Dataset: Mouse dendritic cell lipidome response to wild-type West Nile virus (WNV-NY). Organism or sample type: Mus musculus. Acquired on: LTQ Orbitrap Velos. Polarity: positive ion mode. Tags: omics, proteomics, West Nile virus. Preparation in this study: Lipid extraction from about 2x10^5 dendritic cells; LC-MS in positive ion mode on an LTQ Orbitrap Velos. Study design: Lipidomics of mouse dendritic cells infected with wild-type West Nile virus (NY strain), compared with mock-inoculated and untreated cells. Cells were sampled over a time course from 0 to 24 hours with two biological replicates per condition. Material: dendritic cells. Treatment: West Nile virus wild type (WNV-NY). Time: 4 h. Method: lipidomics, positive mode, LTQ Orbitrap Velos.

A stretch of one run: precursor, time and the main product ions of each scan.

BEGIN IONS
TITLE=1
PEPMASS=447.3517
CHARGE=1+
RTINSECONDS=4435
289.038 100
141.074 79
307.227 43
85.069 25
99.088 24
148.945 9
END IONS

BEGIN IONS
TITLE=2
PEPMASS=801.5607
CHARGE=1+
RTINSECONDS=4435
184.075 100
219.176 95
95.086 11
312.066 7
109.102 6
493.302 5
530.204 5
276.133 5
196.791 5
569.093 5
119.984 4
END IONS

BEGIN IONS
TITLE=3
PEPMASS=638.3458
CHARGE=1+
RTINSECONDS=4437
582.286 100
581.309 19
621.559 15
620.723 9
583.283 3
526.260 3
525.314 2
END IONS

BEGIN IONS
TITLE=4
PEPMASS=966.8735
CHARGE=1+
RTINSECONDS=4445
525.498 100
949.245 78
479.538 77
553.601 64
581.608 60
749.839 58
721.687 52
791.779 52
819.857 45
763.748 45
539.364 44
805.882 43
693.765 37
679.722 33
507.653 32
735.916 31
777.809 30
931.916 28
833.992 28
497.376 28
948.392 28
297.322 25
END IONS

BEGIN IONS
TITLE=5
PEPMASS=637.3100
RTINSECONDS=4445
581.250 100
637.312 39
525.186 18
393.091 6
END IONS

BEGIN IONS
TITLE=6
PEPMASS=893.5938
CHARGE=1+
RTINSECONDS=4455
519.547 100
501.547 69
875.971 32
339.941 17
876.719 12
875.289 10
536.660 6
857.873 6
865.756 5
520.161 5
563.839 3
423.273 3
721.615 3
381.461 3
585.782 3
584.502 3
403.288 3
695.685 3
609.608 3
469.240 3
379.425 3
833.702 3
END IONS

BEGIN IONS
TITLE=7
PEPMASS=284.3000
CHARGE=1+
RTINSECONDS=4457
267.305 100
249.273 51
266.262 45
248.270 17
256.311 12
186.202 3
172.187 3
136.158 3
156.147 3
200.254 2
224.172 2
116.131 2
152.199 2
165.205 2
END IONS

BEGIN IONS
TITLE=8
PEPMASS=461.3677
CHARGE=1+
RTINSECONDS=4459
289.130 100
141.092 77
303.178 66
155.105 50
99.065 40
307.223 34
321.267 33
443.486 24
149.044 8
288.172 4
444.377 4
130.120 4
447.333 3
209.185 3
425.317 3
389.660 3
401.304 3
293.322 3
405.399 2
426.197 2
167.086 2
434.365 2
END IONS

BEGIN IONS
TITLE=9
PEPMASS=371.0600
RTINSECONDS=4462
195.038 100
116.969 13
329.011 13
311.000 10
268.953 8
371.058 7
353.048 5
159.017 3
118.985 2
252.958 2
END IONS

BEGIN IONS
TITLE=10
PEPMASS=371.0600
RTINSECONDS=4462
328.934 100
355.031 88
259.138 24
194.986 21
353.139 18
294.923 12
147.082 10
310.999 10
129.000 9
258.240 7
260.238 6
241.172 6
244.169 5
288.252 5
203.119 5
135.145 5
161.044 4
274.319 4
204.121 4
243.289 4
315.297 4
162.087 4
END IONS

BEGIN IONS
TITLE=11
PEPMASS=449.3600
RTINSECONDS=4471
291.206 100
290.140 85
141.067 82
431.424 63
142.067 55
289.055 48
85.120 39
308.216 35
309.231 31
100.123 18
389.315 17
143.157 15
432.426 15
393.152 12
377.437 10
149.109 7
403.409 6
361.324 6
307.178 5
407.272 5
292.027 4
151.133 4
END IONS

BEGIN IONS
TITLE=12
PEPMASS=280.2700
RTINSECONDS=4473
280.267 100
263.240 56
245.229 34
109.102 7
95.087 7
165.165 5
123.118 5
128.108 5
114.093 5
179.181 4
149.134 4
151.150 4
135.118 4
142.124 4
161.134 3
163.150 3
137.134 3
121.102 3
184.171 3
156.140 3
170.156 3
147.119 3
END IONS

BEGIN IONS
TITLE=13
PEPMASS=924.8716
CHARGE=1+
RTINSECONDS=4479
906.984 100
907.951 73
579.634 64
651.729 32
577.650 19
626.851 8
890.000 8
879.649 8
603.703 7
515.667 7
535.847 7
672.323 7
239.235 7
625.611 6
601.901 6
479.563 6
419.417 5
673.269 5
539.528 5
660.205 5
567.581 5
311.260 5
END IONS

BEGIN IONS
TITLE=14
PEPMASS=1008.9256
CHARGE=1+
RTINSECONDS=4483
479.534 100
451.520 93
595.579 88
567.491 86
990.941 84
847.896 63
623.659 60
805.756 55
819.880 50
791.808 46
749.720 44
581.540 43
465.495 43
861.983 41
992.019 36
423.487 36
833.876 33
777.835 33
721.753 31
735.779 28
679.812 28
763.936 27
END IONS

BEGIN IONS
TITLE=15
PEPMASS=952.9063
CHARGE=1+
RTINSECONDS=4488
935.984 100
605.681 48
653.590 42
651.681 29
935.070 22
845.570 13
917.919 9
625.631 8
631.757 8
875.584 7
905.706 7
679.624 5
295.224 5
341.302 5
621.433 5
339.363 4
688.997 4
579.616 3
502.136 3
655.651 3
603.622 3
896.285 3
END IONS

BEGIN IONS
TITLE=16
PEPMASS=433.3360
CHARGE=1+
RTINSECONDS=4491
149.025 100
245.000 47
377.095 32
98.985 31
147.118 26
321.031 22
95.086 9
123.118 7
210.952 6
189.164 6
279.118 5
149.134 5
109.922 4
97.102 4
92.092 4
376.946 4
151.148 3
127.091 3
252.066 3
95.922 3
352.345 3
END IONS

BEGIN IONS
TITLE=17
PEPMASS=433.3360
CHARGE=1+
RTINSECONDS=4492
289.151 100
275.144 99
141.065 85
127.058 68
377.050 61
415.316 37
320.901 36
307.184 35
148.987 33
293.147 33
416.302 26
288.220 21
99.135 19
279.083 15
323.057 13
378.092 9
245.012 8
361.319 8
335.251 7
373.195 5
215.103 5
391.403 5
END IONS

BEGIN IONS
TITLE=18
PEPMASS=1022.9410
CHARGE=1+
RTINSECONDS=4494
451.519 100
847.824 98
609.569 90
637.714 89
479.490 88
791.827 78
581.576 76
1005.074 69
805.770 67
833.874 59
423.351 58
861.925 58
749.707 55
665.724 55
707.757 51
651.654 46
819.901 41
465.477 41
721.531 41
875.985 39
693.691 38
763.761 38
END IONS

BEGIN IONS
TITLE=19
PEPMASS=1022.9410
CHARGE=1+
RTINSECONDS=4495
451.480 100
609.536 90
637.623 84
423.438 76
1005.085 69
479.580 57
763.843 51
805.826 48
819.796 48
861.874 47
721.712 44
875.972 42
791.870 42
777.851 41
735.687 40
749.748 38
581.541 37
833.870 37
847.835 35
507.575 31
395.400 25
437.482 23
END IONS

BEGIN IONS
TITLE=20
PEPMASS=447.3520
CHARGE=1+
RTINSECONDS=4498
289.134 100
141.105 84
307.203 40
99.107 21
149.004 9
END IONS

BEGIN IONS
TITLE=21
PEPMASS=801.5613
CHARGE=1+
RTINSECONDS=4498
219.176 100
184.075 14
109.103 6
97.102 5
95.087 4
111.118 4
157.100 3
149.912 3
333.783 3
323.238 3
361.346 3
234.169 3
154.828 3
153.091 3
109.891 3
528.792 3
333.692 2
406.025 2
END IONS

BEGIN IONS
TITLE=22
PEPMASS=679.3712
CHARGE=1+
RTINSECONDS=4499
661.742 100
662.613 22
451.517 11
607.658 11
660.772 11
606.778 10
389.422 9
423.400 9
479.487 8
620.850 8
605.770 8
636.817 7
643.859 6
625.364 6
628.897 6
409.455 6
634.823 5
437.433 5
383.439 5
491.664 4
644.592 4
493.427 4
END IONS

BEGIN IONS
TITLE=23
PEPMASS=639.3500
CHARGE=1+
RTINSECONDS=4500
583.254 100
527.192 23
582.252 23
526.192 8
393.086 7
394.095 6
395.094 6
331.126 3
135.119 3
388.216 3
401.973 2
206.764 2
338.027 2
95.086 2
107.087 2
251.233 2
187.005 2
637.534 2
END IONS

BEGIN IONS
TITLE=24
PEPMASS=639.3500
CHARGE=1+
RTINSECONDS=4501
583.292 100
622.499 30
582.283 20
621.693 12
433.183 7
584.276 4
620.733 4
383.236 2
581.270 2
526.394 2
END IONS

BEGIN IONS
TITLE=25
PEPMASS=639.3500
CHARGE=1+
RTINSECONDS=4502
583.263 100
622.246 64
582.318 21
620.703 8
433.218 7
584.224 5
387.289 4
527.213 3
581.349 3
END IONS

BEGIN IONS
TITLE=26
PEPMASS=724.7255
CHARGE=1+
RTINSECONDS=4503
451.509 100
311.256 86
706.826 85
423.395 80
707.763 65
339.282 59
479.531 58
507.535 47
437.522 32
395.409 31
283.355 24
353.370 21
367.336 19
661.559 18
493.514 16
535.608 16
269.201 15
521.675 13
227.208 12
381.460 11
255.295 11
667.133 10
END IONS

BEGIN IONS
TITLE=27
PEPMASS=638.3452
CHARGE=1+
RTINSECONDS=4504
582.252 100
526.189 27
581.249 14
525.185 9
393.090 8
394.094 7
337.026 4
338.027 2
END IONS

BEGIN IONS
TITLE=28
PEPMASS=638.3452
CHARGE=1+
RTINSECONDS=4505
582.300 100
621.296 30
581.280 14
526.216 3
END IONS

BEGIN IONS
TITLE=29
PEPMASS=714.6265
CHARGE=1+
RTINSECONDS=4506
450.545 100
696.785 55
679.737 10
369.344 10
551.679 8
697.746 7
687.096 5
441.399 5
605.593 4
654.480 4
656.443 4
678.875 3
455.411 3
588.753 3
629.863 3
683.021 3
571.786 3
562.381 3
233.197 2
644.799 2
460.862 2
524.684 2
END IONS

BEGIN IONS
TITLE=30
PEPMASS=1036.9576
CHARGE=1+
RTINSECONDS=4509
651.652 100
861.850 88
451.405 87
623.547 85
819.825 76
791.853 62
875.753 58
721.664 57
763.694 55
423.470 52
595.591 49
847.756 44
833.894 43
679.601 42
777.799 41
637.748 37
889.876 36
749.818 35
507.523 35
567.527 32
693.755 32
297.242 31
END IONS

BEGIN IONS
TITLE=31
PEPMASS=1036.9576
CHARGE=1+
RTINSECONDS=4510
623.656 100
479.520 79
1019.023 67
595.589 65
833.825 64
651.582 58
847.606 52
423.482 51
451.547 50
763.645 44
819.752 39
791.798 38
749.781 36
805.809 35
875.927 34
777.734 33
861.797 33
889.931 32
1020.025 26
465.504 26
637.535 25
507.679 25
END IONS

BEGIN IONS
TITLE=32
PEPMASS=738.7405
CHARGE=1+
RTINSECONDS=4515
451.538 100
297.287 59
720.669 54
507.610 51
325.345 34
353.241 34
311.276 26
721.831 26
493.550 18
269.290 18
381.436 16
437.672 12
495.579 11
549.764 10
395.400 10
535.506 9
678.637 9
292.949 7
617.346 7
367.294 7
711.464 6
654.651 6
END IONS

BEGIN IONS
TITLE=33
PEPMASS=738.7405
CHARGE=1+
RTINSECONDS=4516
451.538 100
465.436 89
720.689 83
325.345 77
297.295 76
721.687 67
423.492 58
353.308 50
493.492 34
535.683 30
611.611 28
395.485 27
269.248 26
381.463 23
437.525 23
367.322 23
409.464 22
339.379 21
311.290 21
467.423 13
703.708 13
605.468 13
END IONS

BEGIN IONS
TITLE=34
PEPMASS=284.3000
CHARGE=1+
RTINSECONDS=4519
267.247 100
266.217 60
249.243 48
248.221 33
158.196 10
256.322 10
247.253 5
172.181 3
152.174 3
228.198 3
171.168 3
127.135 3
214.228 3
151.133 3
200.210 2
111.118 2
165.156 2
149.198 2
115.137 2
227.248 2
198.224 2
138.096 2
END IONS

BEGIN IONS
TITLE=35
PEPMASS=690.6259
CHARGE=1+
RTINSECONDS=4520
672.848 100
654.799 27
256.311 20
662.751 16
640.792 15
673.789 13
644.685 13
632.597 12
616.697 11
630.891 10
560.661 9
655.877 9
478.188 9
634.610 8
433.376 7
574.899 7
481.752 6
658.828 6
534.659 6
606.586 6
548.316 6
620.792 6
END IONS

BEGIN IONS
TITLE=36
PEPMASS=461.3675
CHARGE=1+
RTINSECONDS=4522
289.102 100
303.123 96
141.080 83
155.185 54
85.108 39
307.247 37
443.393 34
321.214 29
99.112 26
433.412 22
148.996 13
113.154 8
167.048 7
419.365 6
83.103 5
97.117 5
444.330 5
405.433 5
265.159 4
301.327 4
425.408 3
377.202 3
END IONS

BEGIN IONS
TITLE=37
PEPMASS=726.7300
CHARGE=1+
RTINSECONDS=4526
708.731 100
481.667 61
709.729 55
508.682 48
537.734 48
494.484 44
480.670 31
255.284 30
523.406 29
479.534 26
495.541 24
690.736 23
535.712 22
668.670 22
425.678 22
717.911 22
312.381 19
311.315 18
656.771 17
669.769 17
284.312 16
313.293 16
END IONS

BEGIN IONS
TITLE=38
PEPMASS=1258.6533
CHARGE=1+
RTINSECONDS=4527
1240.576 100
773.695 57
1108.103 54
1241.331 53
1208.097 45
656.891 38
1190.191 35
1169.885 35
731.183 33
842.682 31
1198.387 29
640.598 21
945.797 16
END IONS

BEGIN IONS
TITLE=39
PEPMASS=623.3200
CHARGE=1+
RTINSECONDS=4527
623.324 100
511.197 26
117.011 16
435.165 14
434.164 13
510.197 13
271.210 12
223.054 11
272.212 11
454.130 9
417.166 9
280.122 8
433.158 8
455.134 7
216.149 7
224.057 6
453.115 5
336.183 5
307.100 5
161.842 4
209.767 4
167.208 4
END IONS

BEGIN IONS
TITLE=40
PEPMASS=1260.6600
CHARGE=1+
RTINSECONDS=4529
1242.686 100
1241.773 28
1230.449 21
1225.913 20
988.623 19
968.002 18
1243.457 18
1224.384 17
608.481 16
1218.409 16
1207.676 14
1205.283 14
635.651 14
326.087 13
1214.357 13
1219.184 11
866.632 11
1217.250 10
621.562 10
939.411 9
612.052 8
1216.326 8
END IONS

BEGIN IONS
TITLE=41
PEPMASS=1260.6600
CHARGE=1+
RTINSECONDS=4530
1242.604 100
1162.227 94
383.264 88
976.146 85
1205.259 83
995.137 81
1204.051 77
1199.171 69
747.874 65
756.412 64
1193.859 64
1230.871 64
994.061 62
977.116 60
1004.265 57
795.269 56
415.035 54
746.711 49
869.074 49
1200.268 47
487.428 45
1223.146 43
END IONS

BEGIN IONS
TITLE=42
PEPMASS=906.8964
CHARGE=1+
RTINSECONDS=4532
605.616 100
607.708 75
906.901 54
890.012 32
633.704 27
606.717 23
888.936 16
579.729 14
634.806 12
521.708 11
604.876 11
635.742 10
423.504 9
578.689 8
311.383 7
493.493 7
650.712 6
591.618 6
678.822 5
271.255 5
663.895 5
872.062 4
END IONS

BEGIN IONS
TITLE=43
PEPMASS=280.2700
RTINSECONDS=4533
280.267 100
263.240 57
245.229 33
109.102 6
95.087 6
165.166 5
123.118 5
128.108 4
114.093 4
142.124 4
179.181 4
149.134 4
151.150 4
135.118 4
161.134 4
163.150 4
137.134 3
156.140 3
184.172 3
170.156 3
121.103 3
97.102 3
END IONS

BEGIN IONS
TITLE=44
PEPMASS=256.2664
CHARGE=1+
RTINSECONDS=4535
238.233 100
239.193 37
196.154 35
179.862 31
202.105 21
228.223 19
88.071 17
198.151 13
158.167 11
102.124 10
214.149 9
142.129 9
181.196 9
130.115 8
144.131 6
220.211 6
186.182 6
224.234 6
110.052 5
210.098 5
151.185 4
221.173 4
END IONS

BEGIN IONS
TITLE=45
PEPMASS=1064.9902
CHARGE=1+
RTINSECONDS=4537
651.626 100
451.512 90
479.511 89
623.604 89
507.583 79
423.465 68
679.727 61
777.806 61
805.855 58
749.672 55
889.965 55
875.816 47
861.884 44
665.647 42
791.870 39
847.936 37
763.772 37
1047.182 36
819.854 31
833.864 31
325.373 28
707.816 27
END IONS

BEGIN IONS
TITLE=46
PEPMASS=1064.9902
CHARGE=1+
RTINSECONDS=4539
651.646 100
451.502 90
479.510 78
623.542 77
679.709 67
875.770 67
791.867 60
507.586 59
749.756 55
861.848 55
847.867 46
805.843 45
889.950 45
1047.073 41
904.003 38
833.880 38
735.750 38
381.357 37
297.286 35
819.905 35
595.507 34
777.783 31
END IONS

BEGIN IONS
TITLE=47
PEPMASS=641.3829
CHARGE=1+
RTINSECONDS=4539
123.118 100
109.102 96
137.134 62
95.087 42
427.500 37
123.144 37
272.861 35
193.845 35
235.799 33
628.140 31
513.943 30
END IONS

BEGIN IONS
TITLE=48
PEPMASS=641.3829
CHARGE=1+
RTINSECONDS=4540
623.745 100
195.023 62
624.682 40
622.692 23
370.425 18
267.316 16
585.432 13
368.350 12
583.748 11
389.227 11
571.710 11
515.525 10
613.661 10
606.636 7
385.412 7
559.566 7
557.728 7
521.646 6
564.744 6
582.511 6
310.911 6
543.423 6
END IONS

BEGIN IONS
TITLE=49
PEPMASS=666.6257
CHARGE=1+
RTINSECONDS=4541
621.317 100
509.191 35
415.006 11
158.891 9
531.847 9
267.932 9
183.153 8
277.881 8
394.252 8
416.480 8
576.479 8
350.128 8
454.110 7
656.105 7
474.407 7
END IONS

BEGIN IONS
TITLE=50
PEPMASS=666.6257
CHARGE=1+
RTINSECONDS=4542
621.379 100
649.758 37
648.661 25
369.329 20
631.646 9
610.459 7
415.011 5
622.408 4
565.541 2
554.522 2
END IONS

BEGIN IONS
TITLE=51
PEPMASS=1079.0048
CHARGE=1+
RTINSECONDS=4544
805.719 100
451.445 73
833.766 70
693.644 63
665.721 61
875.928 56
423.467 47
777.765 46
637.571 43
1061.189 42
847.895 42
861.823 40
791.782 39
889.904 32
763.824 32
749.805 29
721.715 29
707.661 29
819.884 28
479.542 26
437.490 25
339.349 24
END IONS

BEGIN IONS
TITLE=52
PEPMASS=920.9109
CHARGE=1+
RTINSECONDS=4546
920.914 100
636.667 29
668.333 19
649.810 17
664.655 15
903.754 14
647.666 14
635.546 11
311.321 11
283.328 8
677.596 8
669.401 7
648.761 6
903.005 5
621.612 5
830.866 5
620.695 4
661.723 4
886.152 4
592.614 4
577.748 4
465.429 4
END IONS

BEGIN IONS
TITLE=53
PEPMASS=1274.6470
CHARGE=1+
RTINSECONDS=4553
990.248 100
607.686 97
1018.025 95
635.727 75
1008.188 65
397.412 58
959.716 58
1238.575 54
890.032 52
1019.016 45
1036.024 44
1021.829 42
624.610 32
637.407 28
1256.461 24
751.291 23
917.931 21
652.758 21
1212.760 19
1240.023 19
1079.595 17
991.267 16
END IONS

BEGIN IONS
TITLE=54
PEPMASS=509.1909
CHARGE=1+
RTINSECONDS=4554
453.151 100
454.482 45
253.254 21
491.439 16
223.008 11
299.234 8
279.142 8
271.241 8
434.374 7
455.552 5
397.092 5
254.254 4
437.484 4
490.553 3
419.403 2
END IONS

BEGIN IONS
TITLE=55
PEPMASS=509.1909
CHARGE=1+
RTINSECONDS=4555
453.148 100
454.447 42
281.275 29
491.568 15
223.015 15
279.176 11
271.324 7
455.552 7
299.366 6
397.129 5
282.316 4
297.144 3
490.780 2
437.460 2
END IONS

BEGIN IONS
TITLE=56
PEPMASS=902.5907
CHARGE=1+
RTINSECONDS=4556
603.582 100
884.591 40
885.829 40
601.560 16
449.745 14
867.975 14
605.840 13
846.928 13
813.054 11
795.294 11
844.624 10
577.364 10
617.694 9
732.966 9
770.762 9
631.668 8
712.417 8
687.798 8
742.911 7
629.835 7
800.143 7
824.475 7
END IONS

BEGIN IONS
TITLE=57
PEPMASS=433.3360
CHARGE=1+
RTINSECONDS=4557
98.985 100
149.025 92
245.000 22
377.094 18
210.952 14
321.033 13
208.955 12
147.119 10
109.102 6
202.009 5
415.438 5
229.834 5
156.017 4
142.020 4
91.102 4
116.002 4
418.087 4
162.794 4
255.894 4
136.901 3
END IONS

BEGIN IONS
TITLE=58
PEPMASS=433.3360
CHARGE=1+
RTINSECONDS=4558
289.200 100
275.086 99
141.119 80
127.073 60
85.077 47
377.170 41
322.964 40
320.918 40
415.452 39
307.116 32
293.257 25
416.385 21
149.081 17
274.314 13
319.000 11
279.027 8
321.993 6
289.898 5
223.058 4
391.387 4
210.915 4
208.947 3
END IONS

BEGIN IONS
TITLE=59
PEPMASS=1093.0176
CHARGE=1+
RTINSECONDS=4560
679.663 100
707.688 95
819.876 86
423.520 71
777.871 59
833.915 59
763.686 59
735.807 58
805.858 53
847.672 47
889.897 46
651.669 45
861.840 42
917.938 38
875.839 35
791.818 34
493.583 33
903.901 32
1075.217 32
693.595 30
311.350 29
721.717 28
END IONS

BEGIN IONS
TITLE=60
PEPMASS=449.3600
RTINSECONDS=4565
290.252 100
291.243 97
141.083 86
142.120 76
431.414 75
289.176 55
85.105 44
309.261 43
308.307 36
99.114 33
389.342 28
432.347 25
307.305 12
430.677 10
393.151 9
413.332 8
149.157 7
407.399 6
321.336 5
195.193 5
109.044 5
213.180 5
END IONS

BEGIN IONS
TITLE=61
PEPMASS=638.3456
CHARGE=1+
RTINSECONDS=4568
582.252 100
526.189 33
581.249 13
393.091 13
525.185 11
394.094 11
337.027 7
470.124 3
338.030 3
END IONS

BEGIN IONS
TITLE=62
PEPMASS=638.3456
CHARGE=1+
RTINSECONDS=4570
582.293 100
621.447 15
581.322 14
583.310 4
526.237 3
620.783 3
END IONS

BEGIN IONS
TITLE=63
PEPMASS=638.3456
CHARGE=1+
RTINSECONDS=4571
582.261 100
621.312 18
581.274 16
582.928 4
526.232 2
525.370 2
END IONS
